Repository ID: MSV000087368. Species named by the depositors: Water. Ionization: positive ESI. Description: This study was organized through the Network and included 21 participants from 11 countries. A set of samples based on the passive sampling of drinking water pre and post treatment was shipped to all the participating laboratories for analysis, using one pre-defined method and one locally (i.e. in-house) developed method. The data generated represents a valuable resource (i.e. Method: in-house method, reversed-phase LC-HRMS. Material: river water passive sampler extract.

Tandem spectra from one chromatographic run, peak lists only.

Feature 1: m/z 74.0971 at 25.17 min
S (over 25%) | 74.097 56.050
W (up to 5%) | 57.054

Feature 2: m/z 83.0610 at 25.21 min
S (over 25%) | 83.061 56.050
M (5 to 25%) | 55.055
W (up to 5%) | 67.016

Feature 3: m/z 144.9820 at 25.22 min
S (over 25%) | 121.966
M (5 to 25%) | 62.930 144.982 88.076 58.066

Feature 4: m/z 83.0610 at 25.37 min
S (over 25%) | 83.061 56.050
M (5 to 25%) | 55.055 67.978
W (up to 5%) | 75.054 50.895

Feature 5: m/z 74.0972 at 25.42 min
S (over 25%) | 74.097 56.050
W (up to 5%) | 57.054

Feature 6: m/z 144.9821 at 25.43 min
S (over 25%) | 121.966
M (5 to 25%) | 62.930 144.982 88.076 58.066

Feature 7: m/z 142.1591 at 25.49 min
S (over 25%) | 142.159
M (5 to 25%) | 58.066

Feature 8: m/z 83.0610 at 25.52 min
S (over 25%) | 83.061
M (5 to 25%) | 56.050 55.055
W (up to 5%) | 72.993 56.063

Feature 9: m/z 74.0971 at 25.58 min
S (over 25%) | 74.097 56.050
W (up to 5%) | 57.054

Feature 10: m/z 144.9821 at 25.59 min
S (over 25%) | 121.966
M (5 to 25%) | 62.930 144.982 58.066 88.076

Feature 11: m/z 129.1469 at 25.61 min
S (over 25%) | 85.102 57.071 129.147
M (5 to 25%) | 58.066 55.055 110.097 74.097

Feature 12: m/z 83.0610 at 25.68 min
S (over 25%) | 83.061 56.050
M (5 to 25%) | 55.055
W (up to 5%) | 72.157

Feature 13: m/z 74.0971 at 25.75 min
S (over 25%) | 74.097 56.050
W (up to 5%) | 57.054

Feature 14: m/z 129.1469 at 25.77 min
S (over 25%) | 85.102 57.071 129.147
M (5 to 25%) | 58.066 74.097 55.055
W (up to 5%) | 110.097 69.070

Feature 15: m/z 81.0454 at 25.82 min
S (over 25%) | 54.035 81.045
M (5 to 25%) | 53.998 53.003
W (up to 5%) | 79.055

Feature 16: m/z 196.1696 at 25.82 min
S (over 25%) | 196.169
W (up to 5%) | 95.086

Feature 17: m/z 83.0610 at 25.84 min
S (over 25%) | 83.061 56.050
M (5 to 25%) | 55.055 61.858
W (up to 5%) | 64.409 70.555 69.423

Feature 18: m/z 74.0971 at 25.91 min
S (over 25%) | 74.097 56.050
W (up to 5%) | 57.054

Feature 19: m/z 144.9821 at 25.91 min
S (over 25%) | 121.966
M (5 to 25%) | 62.930 144.982 88.076 58.066

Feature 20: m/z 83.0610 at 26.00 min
S (over 25%) | 83.061
M (5 to 25%) | 56.050
W (up to 5%) | 53.078 55.055

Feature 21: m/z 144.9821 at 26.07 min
S (over 25%) | 121.966
M (5 to 25%) | 62.930 88.076 144.982 58.066
W (up to 5%) | 103.956

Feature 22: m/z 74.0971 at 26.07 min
S (over 25%) | 74.097 56.050
W (up to 5%) | 57.054

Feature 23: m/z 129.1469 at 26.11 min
S (over 25%) | 85.102 129.147 57.071
M (5 to 25%) | 58.066 55.055 83.086
W (up to 5%) | 110.097 74.097

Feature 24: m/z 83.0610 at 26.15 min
S (over 25%) | 83.061
M (5 to 25%) | 56.050 55.055
W (up to 5%) | 77.436 66.124 57.666 75.447

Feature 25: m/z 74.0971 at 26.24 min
S (over 25%) | 74.097 56.050
W (up to 5%) | 57.054

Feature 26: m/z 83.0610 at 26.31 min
S (over 25%) | 83.061
M (5 to 25%) | 56.050 55.055 74.096

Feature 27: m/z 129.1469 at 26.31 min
S (over 25%) | 85.102 129.147 57.071
M (5 to 25%) | 58.066 55.055
W (up to 5%) | 74.097

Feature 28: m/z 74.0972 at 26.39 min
S (over 25%) | 74.097 56.050
W (up to 5%) | 57.054

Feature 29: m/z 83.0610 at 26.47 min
S (over 25%) | 83.061
M (5 to 25%) | 56.050 55.055 68.166
W (up to 5%) | 79.551 81.500 73.691 59.563

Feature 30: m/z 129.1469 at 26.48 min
S (over 25%) | 85.102 129.147 57.071
M (5 to 25%) | 58.066 55.055
W (up to 5%) | 83.086
